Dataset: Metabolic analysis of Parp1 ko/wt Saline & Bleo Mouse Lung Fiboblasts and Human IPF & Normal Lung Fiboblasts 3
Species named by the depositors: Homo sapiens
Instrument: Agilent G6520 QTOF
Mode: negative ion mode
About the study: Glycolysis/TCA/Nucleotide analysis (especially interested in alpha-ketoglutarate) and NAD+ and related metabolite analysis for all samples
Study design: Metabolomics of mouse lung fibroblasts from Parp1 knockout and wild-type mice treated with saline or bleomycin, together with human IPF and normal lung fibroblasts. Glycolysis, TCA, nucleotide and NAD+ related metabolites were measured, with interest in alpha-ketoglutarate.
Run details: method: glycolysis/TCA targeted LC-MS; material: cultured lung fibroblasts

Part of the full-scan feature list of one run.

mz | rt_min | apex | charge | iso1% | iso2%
540.052 | 14.89 | 9.8e3 | 1 | 20 | -
225.985 | 14.89 | 6.2e3 | 1 | 8 | 34
662.099 | 14.89 | 4.2e3 | 1 | 29 | 9
375.017 | 14.89 | 2.6e3 | 1 | 19 | -
831.134 | 14.89 | 1.8e3 | - | - | -
353.035 | 14.91 | 3.0e3 | - | - | -
720.058 | 14.94 | 2.3e3 | - | - | -
903.459 | 15.22 | 3.9e3 | 1 | 55 | 15
176.982 | 15.26 | 1.9e3 | - | - | -
903.962 | 15.29 | 4.2e3 | - | - | -
168.041 | 15.39 | 1.2e4 | 1 | 6 | -
242.079 | 15.39 | 5.6e3 | 1 | 10 | -
218.034 | 15.44 | 3.3e3 | - | - | -
959.992 | 15.71 | 2.6e3 | - | - | -
217.004 | 15.74 | 3.4e3 | - | - | -
247.040 | 15.82 | 5.4e3 | 1 | 16 | -
1062.018 | 15.91 | 2.7e3 | - | - | -
827.983 | 15.91 | 1.8e3 | - | - | -
980.016 | 15.92 | 1.0e6 | 1 | 22 | 4
880.020 | 15.92 | 1.2e4 | 1 | 24 | -
1030.011 | 15.92 | 5.8e3 | 1 | 24 | -
908.051 | 15.92 | 2.0e3 | - | - | -
288.119 | 15.97 | 1.5e4 | 1 | 18 | -
78.959 | 15.99 | 4.9e3 | - | - | -
197.970 | 15.99 | 4.7e3 | - | - | -
140.011 | 16.01 | 3.3e4 | - | - | -
274.103 | 16.01 | 3.4e3 | - | - | -
303.012 | 16.04 | 2.1e3 | - | - | -
217.990 | 16.07 | 1.8e3 | - | - | -
304.114 | 16.11 | 1.8e4 | 1 | 14 | -
326.095 | 16.14 | 2.8e3 | - | - | -
260.088 | 16.14 | 1.8e3 | - | - | -
249.034 | 16.24 | 2.7e3 | - | - | -
286.911 | 16.27 | 2.7e3 | - | - | -
208.934 | 16.31 | 4.0e3 | 1 | 15 | -
232.924 | 16.41 | 4.0e3 | - | - | -
210.931 | 16.47 | 1.9e3 | - | - | -
959.992 | 16.49 | 2.6e3 | - | - | -
807.988 | 16.49 | 1.9e3 | - | - | -
330.057 | 16.59 | 2.1e3 | - | - | -
